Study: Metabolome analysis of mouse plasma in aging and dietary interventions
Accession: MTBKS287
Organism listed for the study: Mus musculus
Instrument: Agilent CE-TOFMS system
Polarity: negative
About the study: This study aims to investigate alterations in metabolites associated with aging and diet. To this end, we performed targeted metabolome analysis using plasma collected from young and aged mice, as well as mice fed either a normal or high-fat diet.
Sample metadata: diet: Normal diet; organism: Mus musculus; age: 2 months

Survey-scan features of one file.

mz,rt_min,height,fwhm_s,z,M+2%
120.626,7.48,3.3e3,5,-,-
119.988,7.49,6.3e3,5,-,-
92.503,7.49,2.2e3,15,-,-
60.121,7.51,9.0e3,4,-,-
92.162,7.51,6.2e3,13,-,-
92.447,7.51,2.6e3,5,-,-
92.196,7.52,5.9e3,7,-,-
60.410,7.52,4.5e3,6,-,-
61.244,7.52,2.2e3,7,-,-
61.258,7.54,2.1e3,5,-,-
118.748,7.55,1.6e3,6,-,-
120.894,7.56,2.5e3,5,-,-
120.383,7.57,4.4e3,4,-,-
58.651,7.57,4.2e3,7,-,-
60.799,7.57,2.8e3,7,-,-
121.663,7.57,1.5e3,5,-,-
60.754,7.59,3.2e3,6,-,-
60.500,7.60,4.0e3,5,-,-
94.016,7.61,4.6e3,49,-,-
121.778,7.62,1.5e3,3,-,-
121.175,7.64,2.6e3,6,-,-
122.046,7.64,2.5e3,6,-,-
61.217,7.64,2.3e3,7,-,-
61.240,7.64,2.3e3,7,-,-
60.618,7.65,3.5e3,5,-,-
119.930,7.66,7.0e3,7,-,-
121.297,7.66,2.1e3,7,-,-
91.036,7.66,1.8e3,13,-,-
60.708,7.67,3.1e3,6,-,-
121.464,7.67,1.9e3,5,-,-
106.021,7.67,1.8e3,34,-,-
92.313,7.68,3.6e3,11,-,-
194.983,7.68,1.8e3,17,-,-
61.906,7.69,1.5e3,3,-,-
120.351,7.70,4.6e3,5,-,-
118.641,7.70,1.9e3,9,-,-
120.638,7.71,3.3e3,5,-,-
61.618,7.71,1.8e3,5,-,-
118.850,7.71,1.6e3,5,-,-
72.989,7.71,1.5e3,12,-,-
73.031,7.71,1.4e3,10,-,-
120.536,7.72,3.6e3,6,-,-
121.201,7.72,2.4e3,5,-,-
152.060,7.72,1.7e3,5,-,-
122.036,7.74,2.5e3,5,-,-
120.996,7.74,2.3e3,7,-,-
92.520,7.74,2.1e3,5,-,-
118.273,7.74,1.9e3,5,-,-
152.064,7.74,1.7e3,72,-,-
61.829,7.74,1.5e3,3,-,-
61.144,7.75,2.6e3,11,-,-
118.666,7.75,1.6e3,3,-,-
119.962,7.76,6.6e3,5,-,-
121.759,7.76,1.5e3,6,-,-
58.695,7.77,4.3e3,9,-,-
121.239,7.77,2.1e3,5,-,-
118.147,7.77,1.8e3,7,-,-
59.860,7.78,9.1e3,11,-,-
60.681,7.79,3.3e3,4,-,-
119.777,7.80,9.5e3,7,-,-
59.931,7.80,7.8e3,5,-,-
60.582,7.80,3.9e3,7,-,-
60.935,7.80,2.6e3,9,-,-
58.722,7.81,4.3e3,7,-,-
118.274,7.82,1.9e3,4,-,-
96.970,7.84,9.4e3,15,-,-
92.224,7.84,4.5e3,7,-,-
92.268,7.84,3.8e3,5,-,-
655.987,7.84,1.4e3,9,-,-
59.914,7.85,8.0e3,9,-,-
60.347,7.85,5.0e3,6,-,-
120.332,7.85,5.0e3,5,-,-
118.767,7.85,1.5e3,5,-,-
60.166,7.86,7.1e3,33,-,-
61.272,7.86,2.1e3,11,-,-
61.335,7.87,2.1e3,11,-,-
60.464,7.88,4.3e3,5,-,-
120.211,7.90,5.8e3,5,-,-
120.869,7.90,2.7e3,5,-,-
62.024,7.90,2.3e3,10,-,-
65.999,7.90,1.4e3,31,-,-
60.112,7.93,8.8e3,4,-,-
60.206,7.93,6.6e3,5,-,-
60.772,7.93,3.0e3,4,-,-
128.999,7.93,2.1e3,31,-,-
120.408,7.94,4.2e3,4,-,-
120.894,7.94,2.5e3,9,-,-
60.672,7.95,3.4e3,4,-,-
120.670,7.95,3.0e3,5,-,-
61.842,7.95,1.5e3,5,-,-
121.182,7.97,2.3e3,6,-,-
121.406,7.97,1.8e3,5,-,-
60.148,7.98,7.3e3,7,-,-
60.988,7.98,5.8e3,5,-,-
655.994,7.98,1.5e3,8,-,-
60.582,7.99,3.6e3,5,-,-
120.753,7.99,3.1e3,6,-,-
121.309,7.99,2.1e3,6,-,-
92.660,7.99,1.5e3,5,-,-
106.025,8.01,1.8e3,9,-,-
